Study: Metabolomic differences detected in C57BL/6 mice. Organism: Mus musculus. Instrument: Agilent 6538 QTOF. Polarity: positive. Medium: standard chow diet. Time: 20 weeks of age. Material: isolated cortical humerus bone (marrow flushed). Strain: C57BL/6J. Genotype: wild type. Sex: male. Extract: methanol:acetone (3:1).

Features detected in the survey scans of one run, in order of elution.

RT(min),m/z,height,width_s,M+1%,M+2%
2.23,719.843,5.5e3,33,-,-
2.23,651.855,5.2e3,34,-,-
2.23,632.248,4.9e3,29,40,-
2.23,919.527,4.8e3,11,52,39
2.23,277.118,4.7e3,16,-,-
2.23,855.815,4.2e3,31,-,-
2.23,467.799,3.8e3,20,-,-
2.23,309.226,3.4e3,52,-,-
2.23,711.878,2.4e3,8,-,-
2.23,811.532,2.3e3,15,-,-
2.23,367.230,2.2e3,11,-,-
2.23,389.243,2.1e3,49,-,-
2.23,643.403,1.5e3,5,-,-
2.25,454.283,9.8e3,12,-,-
2.25,400.334,8.6e3,57,27,-
2.25,379.913,6.2e3,10,-,-
2.25,889.798,5.8e3,22,-,-
2.25,541.210,4.7e3,25,-,-
2.25,925.630,4.6e3,10,-,-
2.25,128.104,3.6e3,65,-,-
2.25,227.950,3.2e3,40,-,-
2.25,240.963,3.1e3,19,-,-
2.25,428.364,2.8e3,26,-,-
2.25,533.350,2.5e3,16,-,-
2.25,116.988,2.5e3,14,-,-
2.25,467.295,2.2e3,14,-,-
2.27,529.294,1.0e4,15,-,-
2.27,432.260,7.4e3,7,38,-
2.27,371.159,6.4e3,26,-,-
2.27,541.202,3.9e3,23,-,-
2.27,507.919,2.9e3,12,-,-
2.30,475.298,4.7e3,38,-,-
2.30,641.331,4.7e3,15,-,-
2.30,371.943,4.3e3,12,-,-
2.30,151.121,3.6e3,26,-,-
2.30,1035.591,2.6e3,10,-,-
2.30,127.118,2.6e3,56,-,-
2.30,897.599,2.5e3,15,-,-
2.30,803.497,2.4e3,14,-,-
2.30,303.959,2.4e3,8,-,-
